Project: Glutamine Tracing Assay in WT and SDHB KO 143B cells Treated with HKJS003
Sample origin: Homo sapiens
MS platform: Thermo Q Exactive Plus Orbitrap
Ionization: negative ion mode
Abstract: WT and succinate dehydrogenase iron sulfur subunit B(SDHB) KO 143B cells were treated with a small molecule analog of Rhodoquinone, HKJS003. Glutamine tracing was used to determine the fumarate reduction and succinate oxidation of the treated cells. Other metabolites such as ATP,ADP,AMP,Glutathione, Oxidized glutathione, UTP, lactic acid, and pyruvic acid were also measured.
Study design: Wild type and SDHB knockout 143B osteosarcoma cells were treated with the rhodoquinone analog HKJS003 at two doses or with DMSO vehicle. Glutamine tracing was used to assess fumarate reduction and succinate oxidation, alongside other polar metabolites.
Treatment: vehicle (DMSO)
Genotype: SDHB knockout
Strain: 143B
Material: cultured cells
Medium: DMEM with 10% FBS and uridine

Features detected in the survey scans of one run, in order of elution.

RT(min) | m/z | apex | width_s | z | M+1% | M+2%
15.57 | 174.030 | 7.8e4 | 6 | - | - | -
15.57 | 121.003 | 7.3e4 | 9 | - | - | -
15.57 | 156.041 | 7.1e4 | 39 | - | - | -
15.57 | 135.038 | 7.1e4 | 23 | - | - | -
15.57 | 172.070 | 6.4e4 | 10 | - | - | -
15.57 | 121.059 | 5.4e4 | 20 | - | - | -
15.57 | 93.045 | 5.3e4 | 26 | - | - | -
15.59 | 186.067 | 8.0e4 | 12 | - | - | -
15.59 | 176.065 | 5.5e4 | 17 | - | - | -
15.59 | 130.050 | 5.0e4 | 12 | - | - | -
15.69 | 89.036 | 4.8e4 | 15 | - | - | -
15.71 | 107.037 | 1.1e5 | 10 | - | - | -
15.71 | 106.043 | 5.8e4 | 7 | - | - | -
15.71 | 149.082 | 5.3e4 | 10 | - | - | -
15.71 | 143.045 | 5.2e4 | 20 | - | - | -
15.71 | 111.008 | 4.8e4 | 17 | - | - | -
15.74 | 76.987 | 5.9e4 | 15 | - | - | -
15.74 | 137.071 | 5.3e4 | 22 | - | - | -
15.76 | 101.018 | 6.2e4 | 12 | - | - | -
15.76 | 155.071 | 6.1e4 | 105 | - | - | -
15.79 | 96.959 | 5.2e4 | 52 | - | - | -
15.81 | 233.068 | 5.7e4 | 9 | - | - | -
15.81 | 176.941 | 5.6e4 | 10 | - | - | -
15.88 | 227.094 | 6.2e4 | 4 | - | - | -
15.91 | 90.026 | 5.6e4 | 12 | - | - | -
15.93 | 88.003 | 5.9e4 | 10 | - | - | -
15.93 | 98.966 | 5.6e4 | 9 | - | - | -
15.93 | 172.105 | 5.3e4 | 12 | - | - | -
15.93 | 190.081 | 5.2e4 | 10 | - | - | -
15.96 | 178.073 | 1.0e5 | 38 | - | - | -
15.96 | 212.057 | 8.4e4 | 30 | - | - | -
15.96 | 164.065 | 8.2e4 | 36 | - | - | -
15.96 | 122.071 | 8.0e4 | 44 | - | - | -
15.96 | 158.054 | 7.8e4 | 19 | - | - | -
15.96 | 215.068 | 7.4e4 | 22 | - | - | -
15.96 | 282.111 | 7.1e4 | 15 | - | - | -
15.96 | 188.046 | 7.0e4 | 13 | - | - | -
15.96 | 131.043 | 6.8e4 | 9 | - | - | -
15.96 | 197.058 | 6.7e4 | 12 | - | - | -
15.96 | 188.082 | 6.5e4 | 10 | - | - | -
15.96 | 216.052 | 5.7e4 | 16 | - | - | -
15.96 | 192.041 | 5.6e4 | 12 | - | - | -
15.96 | 204.052 | 5.4e4 | 16 | - | - | -
15.96 | 186.157 | 5.3e4 | 10 | - | - | -
15.96 | 147.019 | 5.0e4 | 15 | - | - | -
15.96 | 149.071 | 5.0e4 | 7 | - | - | -
15.96 | 297.111 | 5.0e4 | 9 | - | - | -
15.98 | 89.013 | 1.8e5 | 44 | - | - | -
15.98 | 118.004 | 1.2e5 | 15 | - | - | -
15.98 | 182.047 | 9.1e4 | 13 | - | - | -
15.98 | 123.038 | 9.1e4 | 20 | - | - | -
15.98 | 215.057 | 7.5e4 | 42 | - | - | -
15.98 | 145.040 | 7.5e4 | 10 | - | - | -
15.98 | 176.065 | 7.4e4 | 15 | - | - | -
15.98 | 217.084 | 7.4e4 | 15 | - | - | -
15.98 | 187.073 | 7.3e4 | 28 | - | - | -
15.98 | 92.013 | 6.4e4 | 17 | - | - | -
15.98 | 197.083 | 6.3e4 | 12 | - | - | -
15.98 | 245.079 | 5.7e4 | 10 | - | - | -
15.98 | 165.066 | 5.5e4 | 26 | - | - | -
15.98 | 238.085 | 5.1e4 | 6 | - | - | -
15.98 | 238.074 | 5.1e4 | 9 | - | - | -
16.00 | 162.030 | 1.6e5 | 39 | - | - | -
16.00 | 170.046 | 1.2e5 | 17 | - | - | -
16.00 | 95.060 | 5.5e4 | 32 | - | - | -
16.03 | 117.020 | 2.9e5 | 15 | - | - | -
16.03 | 188.057 | 2.6e5 | 39 | - | - | -
16.03 | 137.046 | 1.8e5 | 39 | - | - | -
16.03 | 199.073 | 1.4e5 | 39 | - | - | -
16.03 | 232.084 | 1.4e5 | 13 | 1 | 5 | -
16.03 | 230.068 | 1.4e5 | 12 | - | - | -
16.03 | 176.082 | 1.3e5 | 39 | - | - | -
16.03 | 182.056 | 1.2e5 | 15 | - | - | -
16.03 | 189.041 | 1.1e5 | 38 | - | - | -
16.03 | 220.084 | 9.1e4 | 15 | - | - | -
16.03 | 132.039 | 9.1e4 | 42 | - | - | -
16.03 | 108.032 | 8.3e4 | 16 | - | - | -
16.03 | 218.104 | 8.3e4 | 29 | - | - | -
16.03 | 124.014 | 8.3e4 | 13 | - | - | -
16.03 | 181.072 | 8.1e4 | 12 | - | - | -
16.03 | 149.082 | 8.0e4 | 12 | - | - | -
16.03 | 92.032 | 7.8e4 | 42 | - | - | -
16.03 | 135.038 | 7.7e4 | 15 | - | - | -
16.03 | 93.045 | 7.3e4 | 9 | - | - | -
16.03 | 174.030 | 7.3e4 | 10 | - | - | -
16.03 | 96.044 | 6.8e4 | 57 | - | - | -
16.03 | 119.043 | 6.5e4 | 13 | - | - | -
16.03 | 168.077 | 6.3e4 | 26 | - | - | -
16.03 | 152.082 | 6.2e4 | 6 | - | - | -
16.03 | 209.068 | 6.0e4 | 13 | - | - | -
16.03 | 125.071 | 5.7e4 | 20 | - | - | -
16.03 | 122.054 | 5.7e4 | 9 | - | - | -
16.03 | 112.998 | 5.5e4 | 33 | - | - | -
16.03 | 195.052 | 5.3e4 | 6 | - | - | -
16.03 | 235.084 | 5.2e4 | 9 | - | - | -
16.03 | 161.035 | 5.1e4 | 9 | - | - | -
16.05 | 109.003 | 1.0e5 | 15 | - | - | -
16.05 | 144.019 | 8.8e4 | 15 | - | - | -
16.05 | 113.060 | 8.1e4 | 319 | - | - | -
16.05 | 72.992 | 7.3e4 | 7 | - | - | -
16.05 | 132.031 | 7.0e4 | 12 | - | - | -
16.05 | 186.042 | 6.4e4 | 17 | - | - | -
16.08 | 197.082 | 4.9e4 | 6 | - | - | -
16.10 | 89.036 | 5.6e4 | 22 | - | - | -
16.10 | 186.157 | 5.4e4 | 13 | - | - | -
16.15 | 128.913 | 6.9e4 | 45 | - | - | -
16.15 | 161.913 | 6.7e4 | 46 | - | - | -
16.17 | 162.893 | 6.3e4 | 28 | - | - | -
16.20 | 133.065 | 6.4e4 | 52 | - | - | -
16.22 | 127.039 | 6.2e4 | 23 | - | - | -
16.22 | 101.018 | 5.0e4 | 32 | - | - | -
16.25 | 111.008 | 5.3e4 | 20 | - | - | -
16.25 | 152.071 | 5.3e4 | 15 | - | - | -
16.27 | 98.966 | 5.1e4 | 7 | - | - | -
16.29 | 201.041 | 5.9e4 | 7 | - | - | -
16.29 | 223.083 | 5.0e4 | 4 | - | - | -
16.29 | 131.090 | 4.9e4 | 16 | - | - | -
16.32 | 164.065 | 7.7e4 | 16 | - | - | -
16.32 | 88.003 | 6.6e4 | 17 | - | - | -
16.32 | 134.054 | 5.8e4 | 7 | - | - | -
16.32 | 190.081 | 5.6e4 | 6 | - | - | -
16.32 | 209.068 | 5.3e4 | 7 | - | - | -
16.32 | 95.060 | 5.0e4 | 13 | - | - | -
16.34 | 80.010 | 6.4e4 | 52 | - | - | -
16.34 | 199.097 | 5.7e4 | 26 | - | - | -
16.37 | 130.094 | 6.9e4 | 51 | - | - | -
16.39 | 180.989 | 4.9e4 | 19 | - | - | -
16.44 | 122.071 | 7.3e4 | 7 | - | - | -
16.44 | 188.065 | 5.7e4 | 6 | - | - | -
16.44 | 187.081 | 5.5e4 | 6 | - | - | -
